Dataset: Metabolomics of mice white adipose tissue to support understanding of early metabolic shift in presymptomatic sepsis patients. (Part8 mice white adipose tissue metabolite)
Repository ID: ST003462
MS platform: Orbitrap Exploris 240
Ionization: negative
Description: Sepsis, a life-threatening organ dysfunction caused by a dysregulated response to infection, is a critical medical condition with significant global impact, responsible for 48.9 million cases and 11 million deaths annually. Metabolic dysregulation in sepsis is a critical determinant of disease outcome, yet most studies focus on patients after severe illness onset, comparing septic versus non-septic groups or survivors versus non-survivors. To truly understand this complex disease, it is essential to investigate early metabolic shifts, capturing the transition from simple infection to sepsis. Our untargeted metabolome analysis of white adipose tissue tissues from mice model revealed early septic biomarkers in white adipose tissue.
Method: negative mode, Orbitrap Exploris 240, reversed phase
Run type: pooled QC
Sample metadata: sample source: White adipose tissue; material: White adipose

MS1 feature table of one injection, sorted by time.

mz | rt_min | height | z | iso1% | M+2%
477.779 | 7.64 | 3.2e4 | - | - | -
102.934 | 7.65 | 7.0e4 | - | - | -
207.976 | 7.65 | 3.2e4 | - | - | -
442.167 | 7.66 | 3.6e4 | - | - | -
557.813 | 7.66 | 3.4e4 | - | - | -
624.755 | 7.66 | 3.1e4 | - | - | -
299.198 | 7.67 | 1.9e5 | - | - | -
413.191 | 7.67 | 5.5e4 | - | - | -
598.854 | 7.67 | 4.8e4 | - | - | -
431.229 | 7.68 | 1.4e5 | - | - | -
165.894 | 7.68 | 3.2e4 | - | - | -
329.086 | 7.69 | 9.1e4 | - | - | -
373.045 | 7.69 | 4.1e4 | - | - | -
130.984 | 7.69 | 3.1e4 | - | - | -
173.118 | 7.72 | 8.4e4 | - | - | -
433.104 | 7.72 | 8.3e4 | - | - | -
248.922 | 7.72 | 3.6e4 | - | - | -
429.051 | 7.73 | 1.6e5 | - | - | -
199.134 | 7.73 | 1.2e5 | - | - | -
377.070 | 7.73 | 8.3e4 | - | - | -
316.875 | 7.73 | 8.3e4 | - | - | -
249.113 | 7.73 | 7.1e4 | - | - | -
327.831 | 7.73 | 4.2e4 | - | - | -
298.047 | 7.74 | 2.0e5 | - | - | -
281.027 | 7.74 | 1.8e5 | - | - | -
411.980 | 7.74 | 1.6e5 | - | - | -
299.044 | 7.74 | 1.2e5 | - | - | -
315.058 | 7.74 | 1.2e5 | - | - | -
481.963 | 7.74 | 1.1e5 | - | - | -
223.028 | 7.74 | 1.1e5 | - | - | -
457.982 | 7.74 | 9.8e4 | - | - | -
368.977 | 7.74 | 6.1e4 | - | - | -
358.841 | 7.74 | 5.5e4 | - | - | -
440.041 | 7.74 | 5.1e4 | - | - | -
489.973 | 7.74 | 5.1e4 | 1 | 50 | -
556.720 | 7.74 | 3.9e4 | - | - | -
392.894 | 7.74 | 3.9e4 | - | - | -
227.129 | 7.74 | 3.7e4 | - | - | -
464.880 | 7.74 | 3.4e4 | - | - | -
416.207 | 7.75 | 1.1e5 | - | - | -
329.234 | 7.75 | 7.4e4 | - | - | -
348.220 | 7.75 | 5.6e4 | - | - | -
211.134 | 7.75 | 5.3e4 | - | - | -
556.764 | 7.75 | 5.2e4 | - | - | -
199.900 | 7.75 | 4.2e4 | - | - | -
520.911 | 7.75 | 3.2e4 | - | - | -
219.951 | 7.76 | 7.7e4 | - | - | -
426.968 | 7.76 | 6.4e4 | - | - | -
174.926 | 7.76 | 6.1e4 | - | - | -
197.902 | 7.76 | 4.0e4 | - | - | -
202.929 | 7.76 | 3.9e4 | - | - | -
200.859 | 7.76 | 3.8e4 | - | - | -
284.878 | 7.76 | 3.8e4 | - | - | -
159.947 | 7.76 | 3.7e4 | - | - | -
205.883 | 7.76 | 3.2e4 | - | - | -
141.913 | 7.76 | 3.1e4 | - | - | -
130.937 | 7.77 | 8.2e4 | - | - | -
289.895 | 7.77 | 4.9e4 | - | - | -
199.851 | 7.77 | 3.2e4 | - | - | -
598.780 | 7.77 | 3.1e4 | - | - | -
101.981 | 7.78 | 6.0e4 | - | - | -
624.707 | 7.78 | 4.5e4 | - | - | -
93.909 | 7.78 | 3.7e4 | - | - | -
338.873 | 7.78 | 3.2e4 | - | - | -
141.936 | 7.78 | 3.2e4 | - | - | -
439.888 | 7.79 | 6.3e4 | - | - | -
669.749 | 7.79 | 4.4e4 | - | - | -
102.934 | 7.80 | 7.1e4 | - | - | -
616.769 | 7.80 | 3.9e4 | - | - | -
538.826 | 7.80 | 3.7e4 | - | - | -
744.784 | 7.80 | 3.2e4 | - | - | -
256.921 | 7.80 | 3.2e4 | - | - | -
316.948 | 7.82 | 9.9e4 | - | - | -
476.830 | 7.82 | 7.1e4 | - | - | -
530.867 | 7.82 | 6.6e4 | - | - | -
505.801 | 7.82 | 4.7e4 | - | - | -
186.934 | 7.82 | 4.1e4 | - | - | -
447.980 | 7.83 | 2.0e5 | - | - | -
400.972 | 7.83 | 1.7e5 | - | - | -
377.947 | 7.83 | 1.6e5 | - | - | -
386.931 | 7.83 | 1.4e5 | - | - | -
321.982 | 7.83 | 1.2e5 | - | - | -
417.961 | 7.83 | 1.2e5 | - | - | -
338.984 | 7.83 | 1.1e5 | - | - | -
433.965 | 7.83 | 1.0e5 | - | - | -
239.060 | 7.83 | 1.0e5 | - | - | -
328.955 | 7.83 | 9.9e4 | - | - | -
594.217 | 7.83 | 9.3e4 | - | - | -
462.805 | 7.83 | 9.1e4 | - | - | -
464.803 | 7.83 | 5.4e4 | - | - | -
441.941 | 7.83 | 4.7e4 | - | - | -
325.907 | 7.83 | 4.5e4 | - | - | -
690.694 | 7.83 | 3.7e4 | - | - | -
666.841 | 7.83 | 3.6e4 | - | - | -
343.893 | 7.83 | 3.5e4 | - | - | -
325.833 | 7.84 | 6.8e4 | - | - | -
178.904 | 7.84 | 4.3e4 | - | - | -
860.678 | 7.84 | 3.5e4 | - | - | -
284.878 | 7.85 | 4.6e4 | - | - | -
489.825 | 7.85 | 4.2e4 | - | - | -
